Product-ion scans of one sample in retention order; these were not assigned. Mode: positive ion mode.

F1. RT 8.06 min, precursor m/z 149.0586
80.941(12); 105.032(227); 109.073(115);
117.978(118); 128.959(12); 149.060(999)

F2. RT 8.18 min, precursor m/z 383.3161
95.085(92); 109.102(33); 119.101(50);
121.096(54); 125.133(48); 127.110(111);
128.114(42); 133.096(42); 137.132(45);
141.088(35); 145.116(33); 147.115(30);
155.142(60); 156.144(36); 159.011(36);
159.116(51); 163.146(35); 168.135(43);
179.145(42); 183.170(47); 184.168(31);
226.171(30); 252.282(55); 254.789(40);
259.289(33); 264.116(34); 285.192(49);
308.288(40); 310.277(49); 310.311(69);
311.304(46); 339.337(36); 339.360(40);
381.112(44); 381.139(39); 383.316(999)

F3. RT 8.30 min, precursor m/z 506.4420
89.058(141); 89.073(64); 89.902(62);
91.052(73); 95.085(60); 111.114(163);
122.109(64); 125.130(63); 131.072(75);
133.084(300); 139.057(67); 149.021(69);
167.144(97); 177.111(69); 195.126(66);
195.178(62); 199.138(85); 211.239(69);
221.138(81); 229.221(70); 239.152(95);
297.275(66); 297.316(61); 302.203(61);
305.217(60); 311.314(88); 311.318(95);
327.207(97); 466.347(66); 469.361(69);
489.416(999); 490.420(375); 491.363(86);
491.428(82); 492.426(61); 506.437(378)

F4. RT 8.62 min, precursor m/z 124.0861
80.068(32); 83.058(33); 84.045(45);
85.927(30); 106.078(29); 118.973(40);
122.147(35); 124.086(999)

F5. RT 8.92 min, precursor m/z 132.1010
81.024(82); 86.097(308); 87.012(30);
87.099(74); 132.101(999)

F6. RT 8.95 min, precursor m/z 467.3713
99.043(52); 133.097(85); 159.119(58);
163.072(64); 178.127(53); 183.177(67);
184.879(64); 209.144(57); 213.153(78);
232.886(54); 256.235(80); 259.103(63);
269.244(52); 283.255(62); 283.905(72);
293.112(54); 298.146(56); 322.217(52);
325.189(57); 365.135(56); 367.182(54);
377.662(85); 392.392(55); 394.392(59);
410.925(77); 421.370(54); 429.378(64);
447.416(54); 448.399(58); 449.427(51);
450.391(140); 451.354(59); 464.404(52);
465.238(65); 465.375(73); 467.372(999)

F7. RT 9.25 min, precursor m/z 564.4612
86.102(34); 91.055(31); 97.055(28);
99.114(30); 107.081(32); 127.158(42);
145.044(31); 150.128(32); 167.134(31);
171.133(29); 215.145(33); 219.094(29);
227.199(56); 228.200(35); 229.213(37);
250.162(38); 251.121(67); 251.129(34);
257.133(36); 272.189(34); 282.277(59);
287.180(70); 295.189(28); 309.327(54);
310.316(93); 331.163(29); 335.374(33);
337.103(125); 339.324(29); 364.286(75);
365.136(57); 402.695(30); 428.299(33);
561.483(30); 561.931(36); 564.461(999)

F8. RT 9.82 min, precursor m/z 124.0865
82.015(22); 86.925(24); 120.878(16);
121.029(21); 124.086(999)

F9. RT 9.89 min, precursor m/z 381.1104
87.042(448); 128.069(233); 147.048(482);
152.097(457); 162.051(431); 173.151(414);
174.942(379); 175.029(474); 176.065(999);
195.125(500); 199.013(215); 199.119(439);
203.108(345); 225.111(370); 226.949(655);
227.095(439); 231.154(414); 239.085(474);
242.921(586); 243.944(310); 245.225(336);
282.269(319); 290.839(370); 313.130(465);
327.164(301); 333.301(258); 334.311(448);
335.278(336); 338.105(766); 338.164(190);
362.232(465); 367.262(301); 367.365(284);
374.835(241); 379.205(258); 379.239(370)

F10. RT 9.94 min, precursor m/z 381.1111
106.948(468); 107.965(606); 116.111(553);
121.062(627); 172.039(96); 174.937(648);
203.052(531); 212.043(361); 212.127(659);
241.109(489); 242.923(999); 243.923(574);
243.945(383); 244.930(489); 253.101(478);
254.136(659); 255.158(330); 268.202(287);
287.119(616); 296.166(425); 310.827(542);
310.876(616); 312.020(500); 312.315(64);
313.025(159); 315.185(266); 320.148(606);
335.293(330); 363.311(404); 364.726(64);
379.199(340); 379.248(574)

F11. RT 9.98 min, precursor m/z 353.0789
97.062(94); 106.037(165); 107.081(100);
124.103(113); 148.088(104); 156.895(121);
173.934(88); 183.942(125); 193.142(100);
204.954(121); 230.140(121); 235.149(113);
239.922(117); 241.062(96); 250.929(175);
285.061(100); 286.917(105); 287.028(84);
290.870(96); 299.067(90); 301.916(86);
309.762(84); 325.060(100); 327.013(88);
327.919(86); 328.006(111); 328.233(125);
331.221(157); 332.221(100); 334.940(100);
335.031(92); 341.869(119); 350.825(109);
351.168(100); 351.212(136); 353.079(999)

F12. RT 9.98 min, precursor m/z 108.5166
81.939(253); 86.003(249); 87.003(999);
88.115(311); 90.946(173); 91.936(209);
96.004(333); 98.011(631); 98.052(115);
98.861(71); 98.920(75); 98.956(93);
99.011(89); 100.869(133); 101.069(120);
101.093(27)

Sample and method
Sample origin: Homo sapiens
Mass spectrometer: maXis
Preparation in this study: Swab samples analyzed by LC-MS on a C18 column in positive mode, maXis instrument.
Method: C18 column, positive mode, maXis
Material: skin swab, hand
Project: Surferbiome London
